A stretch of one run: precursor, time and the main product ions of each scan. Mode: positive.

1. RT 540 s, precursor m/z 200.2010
#1 141.0809/134
#2 161.0647/219
#3 176.9880/109
#4 181.1236/213
#5 200.1984/1000

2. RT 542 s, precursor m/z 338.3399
#1 107.0821/500
#2 125.0938/600
#3 193.1443/475
#4 200.1657/683
#5 203.1871/483
#6 238.0750/400
#7 240.2293/292
#8 282.1768/383
#9 321.3152/267
#10 338.3359/1000

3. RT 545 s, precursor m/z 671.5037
#1 117.0885/584
#2 123.1138/562
#3 157.1262/496
#4 173.1160/708
#5 177.9431/788
#6 233.1714/1000
#7 234.1694/503
#8 293.1851/511
#9 403.0620/496
#10 523.2582/518

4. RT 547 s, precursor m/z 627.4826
#1 115.1122/539
#2 117.0886/193
#3 173.1571/379
#4 188.1035/105
#5 213.9683/213
#6 231.1941/135
#7 233.1719/99
#8 523.2716/118
#9 541.2875/121
#10 627.4818/1000

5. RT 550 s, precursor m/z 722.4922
#1 327.0771/211
#2 383.1400/252
#3 439.2029/344
#4 440.2039/188
#5 495.2647/487
#6 496.2756/205
#7 551.3287/499
#8 607.3911/349
#9 663.4563/1000
#10 664.4528/419

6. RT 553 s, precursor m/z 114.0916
#1 114.0300/124
#2 114.0905/1000

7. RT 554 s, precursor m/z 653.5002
#1 115.1138/89
#2 117.0940/198
#3 118.0953/110
#4 165.0950/80
#5 173.1532/149
#6 175.1331/203
#7 231.1901/111
#8 233.1769/116
#9 249.2322/79
#10 653.4937/1000

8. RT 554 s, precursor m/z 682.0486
#1 115.1089/329
#2 117.0941/310
#3 175.1309/278
#4 327.0723/201
#5 551.3351/265
#6 597.9460/1000
#7 598.9473/212
#8 599.9558/372
#9 600.9418/216
#10 663.4545/226

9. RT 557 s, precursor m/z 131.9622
#1 90.9003/109
#2 121.9658/1000

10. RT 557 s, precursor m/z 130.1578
#1 121.9611/203
#2 125.4135/83
#3 130.1574/1000

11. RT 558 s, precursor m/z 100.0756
#1 80.9388/82
#2 100.0749/1000

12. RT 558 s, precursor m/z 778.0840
#1 117.0914/128
#2 429.9473/100
#3 449.9532/139
#4 541.9654/92
#5 561.9612/181
#6 693.9901/1000
#7 695.0132/90
#8 736.0400/359
#9 737.0499/123
#10 778.0826/463

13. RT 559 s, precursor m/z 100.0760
#1 82.9347/58
#2 100.0753/1000

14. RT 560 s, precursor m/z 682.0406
#1 117.0932/317
#2 175.1307/406
#3 176.1369/248
#4 177.1420/196
#5 233.1746/223
#6 241.8986/176
#7 243.2316/205
#8 291.2216/171
#9 597.9519/1000
#10 682.0369/277

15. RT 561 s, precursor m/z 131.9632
#1 86.0963/162
#2 103.9543/43
#3 121.9665/1000
#4 131.9623/219

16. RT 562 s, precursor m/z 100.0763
#1 100.0766/1000
#2 100.2357/57

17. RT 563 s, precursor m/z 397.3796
#1 93.0713/507
#2 101.0953/555
#3 135.1181/665
#4 172.1102/637
#5 199.0819/493
#6 247.2356/486
#7 359.3636/548
#8 395.2177/582
#9 395.3797/541
#10 397.3842/1000

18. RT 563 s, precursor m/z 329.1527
#1 202.8931/223
#2 209.1518/293
#3 254.1396/186
#4 266.2213/203
#5 267.1515/190
#6 273.1745/182
#7 291.2241/198
#8 301.1266/124
#9 311.1733/298
#10 329.1550/1000

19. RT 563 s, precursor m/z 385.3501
#1 123.0785/128
#2 171.1242/196
#3 185.1328/150
#4 205.1216/176
#5 283.0518/142
#6 303.3169/193
#7 338.3368/123
#8 383.2841/138
#9 383.3130/155
#10 385.3476/1000

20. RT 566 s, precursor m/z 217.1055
#1 199.1574/306
#2 217.1073/1000

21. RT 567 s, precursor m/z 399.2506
#1 109.1013/448
#2 299.1629/994
#3 302.2767/338
#4 314.2824/461
#5 315.1485/448
#6 315.2989/318
#7 317.2000/403
#8 382.2971/318
#9 397.3829/890
#10 397.4163/1000

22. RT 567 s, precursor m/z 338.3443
#1 100.0726/71
#2 234.1463/149
#3 238.0454/57
#4 273.2377/143
#5 283.1564/146
#6 320.1884/123
#7 329.2062/91
#8 338.3438/1000

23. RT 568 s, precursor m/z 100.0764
#1 82.9355/98
#2 100.0751/1000

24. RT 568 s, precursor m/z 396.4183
#1 137.1338/78
#2 179.1724/56
#3 205.1532/72
#4 241.2498/109
#5 307.1624/111
#6 311.1883/83
#7 337.2051/119
#8 377.2652/72
#9 377.3328/60
#10 396.4241/1000

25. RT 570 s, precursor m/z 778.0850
#1 175.1305/78
#2 227.2052/130
#3 255.2293/86
#4 297.9374/92
#5 429.9546/108
#6 449.9519/135
#7 561.9758/212
#8 693.9939/1000
#9 736.0395/230
#10 778.0894/364

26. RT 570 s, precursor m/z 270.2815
#1 133.1051/455
#2 183.1046/1000
#3 186.8895/582
#4 205.1143/409
#5 235.1292/364
#6 268.2600/318

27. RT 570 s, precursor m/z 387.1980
#1 165.0251/130
#2 176.9953/97
#3 225.0408/111
#4 247.0255/130
#5 284.1606/144
#6 339.3351/205
#7 374.3268/133
#8 385.2196/244
#9 385.2722/188
#10 387.1983/1000

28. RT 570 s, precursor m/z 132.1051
#1 103.9548/137
#2 103.9686/70
#3 121.9679/1000
#4 122.9696/75
#5 132.1018/412

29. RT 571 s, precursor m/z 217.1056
#1 169.9949/1000

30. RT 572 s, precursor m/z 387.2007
#1 84.0821/159
#2 114.0932/187
#3 169.0922/159
#4 211.0612/199
#5 223.0613/136
#6 253.1011/146
#7 283.1513/199
#8 299.1601/134
#9 385.3357/141
#10 387.2000/1000

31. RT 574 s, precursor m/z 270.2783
#1 133.0764/258
#2 140.0513/226
#3 153.1310/436
#4 190.1163/133
#5 193.9396/89
#6 207.1366/137
#7 221.9031/44
#8 230.1731/266
#9 257.0682/302
#10 270.2821/1000

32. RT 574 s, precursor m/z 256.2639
#1 99.0878/128
#2 146.0845/91
#3 219.1390/140
#4 237.1960/91
#5 256.2608/1000

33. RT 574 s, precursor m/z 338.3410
#1 123.0796/156
#2 124.0838/153
#3 167.0676/228
#4 195.1647/183
#5 298.7082/168
#6 305.3140/165
#7 319.1674/150
#8 322.3101/171
#9 335.1234/168
#10 338.3362/1000

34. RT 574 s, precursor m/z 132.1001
#1 121.9653/1000
#2 132.1008/378

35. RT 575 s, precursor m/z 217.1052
#1 177.1429/149
#2 195.9506/192
#3 198.1523/169
#4 217.1039/1000

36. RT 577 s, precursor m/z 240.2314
#1 109.1018/59
#2 165.1011/24
#3 192.9966/24
#4 223.1134/66
#5 223.1761/93
#6 240.2348/1000

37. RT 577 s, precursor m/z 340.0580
#1 102.0906/223
#2 123.1161/174
#3 190.0756/151
#4 191.1743/146
#5 197.0443/209
#6 227.1983/204
#7 237.0709/157
#8 303.3033/207
#9 338.3505/468
#10 340.0551/1000

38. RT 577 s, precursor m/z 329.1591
#1 123.0754/151
#2 149.0113/161
#3 268.2582/213
#4 269.1083/172
#5 275.1482/141
#6 283.2491/148
#7 302.0217/131
#8 310.1566/110
#9 327.1694/399
#10 329.1609/1000

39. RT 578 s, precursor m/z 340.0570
#1 95.0868/171
#2 125.1289/126
#3 170.1250/135
#4 181.0936/158
#5 203.1515/130
#6 225.1549/113
#7 283.1569/141
#8 338.1061/163
#9 338.3446/395
#10 340.0574/1000

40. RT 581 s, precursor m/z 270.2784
#1 109.0684/1000
#2 113.1309/485
#3 135.0804/394
#4 157.0866/576
#5 159.1252/546
#6 163.0751/303

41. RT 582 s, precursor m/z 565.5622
#1 167.1371/89
#2 281.2937/277
#3 282.2773/900
#4 283.2815/179
#5 299.3083/169
#6 300.3034/85
#7 309.3232/122
#8 310.3071/1000
#9 327.3354/121
#10 565.5595/858

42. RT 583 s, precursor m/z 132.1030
#1 86.0987/144
#2 121.9665/1000
#3 132.1061/134

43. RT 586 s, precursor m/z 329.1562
#1 155.1109/366
#2 197.0754/275
#3 222.8691/187
#4 267.8957/169
#5 271.2152/194
#6 275.1526/208
#7 286.9275/162
#8 327.2507/271
#9 327.3204/172
#10 329.1608/1000

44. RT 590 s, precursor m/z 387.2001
#1 215.1709/131
#2 223.0643/233
#3 247.0800/236
#4 251.0391/134
#5 325.1945/156
#6 340.3441/134
#7 361.2204/192
#8 385.1843/147
#9 385.2509/211
#10 387.1969/1000

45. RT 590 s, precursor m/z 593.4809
#1 113.1340/121
#2 195.1776/105
#3 204.1057/94
#4 254.2259/108
#5 293.1836/82
#6 311.3139/78
#7 383.2650/81
#8 489.1656/106
#9 580.1676/82
#10 593.4780/1000

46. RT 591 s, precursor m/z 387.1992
#1 97.0631/500
#2 129.0564/1000
#3 173.1279/696
#4 179.0760/652
#5 217.1211/587
#6 225.0442/609
#7 297.1884/543
#8 325.1521/554
#9 341.1894/565
#10 369.3112/500

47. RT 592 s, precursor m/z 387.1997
#1 87.0552/184
#2 98.9824/131
#3 179.1036/141
#4 273.9597/160
#5 299.0583/136
#6 335.1547/168
#7 342.2061/125
#8 351.2101/125
#9 385.2640/344
#10 387.2000/1000

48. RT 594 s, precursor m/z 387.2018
#1 138.0621/130
#2 222.0253/48
#3 303.2888/63
#4 327.1740/75
#5 341.2044/61
#6 373.2135/67
#7 385.1721/212
#8 385.2594/323
#9 385.2944/120
#10 387.1968/1000

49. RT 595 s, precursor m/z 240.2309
#1 221.0177/104
#2 240.2324/1000

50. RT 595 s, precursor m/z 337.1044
#1 140.9646/42
#2 149.1344/96
#3 242.8547/100
#4 291.0907/119
#5 303.1790/82
#6 335.1814/161
#7 337.1013/1000

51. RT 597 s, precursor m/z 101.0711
#1 100.1125/64
#2 100.9473/192
#3 101.0720/1000

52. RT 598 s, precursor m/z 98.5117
#1 86.0058/881
#2 87.0046/1000
#3 88.0056/707
#4 92.9511/780
#5 95.9529/826
#6 97.0087/780

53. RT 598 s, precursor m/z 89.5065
#1 78.0080/31
#2 86.0074/102
#3 87.0039/1000
#4 88.0031/98

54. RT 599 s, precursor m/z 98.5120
#1 78.0001/268
#2 87.0031/1000
#3 88.0023/100
#4 90.9496/277
#5 91.9473/303
#6 97.0114/160

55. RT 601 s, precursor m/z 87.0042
#1 86.0994/516
#2 87.0024/1000

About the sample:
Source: Homo sapiens
Instrument: maXis
Preparation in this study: Skin swabs from face locations; LC-MS/MS on a maXis QTOF instrument.
Treatment: Colgate facial cleanser
Material: facial skin swab
Time: day 14, 84 hours after use
Data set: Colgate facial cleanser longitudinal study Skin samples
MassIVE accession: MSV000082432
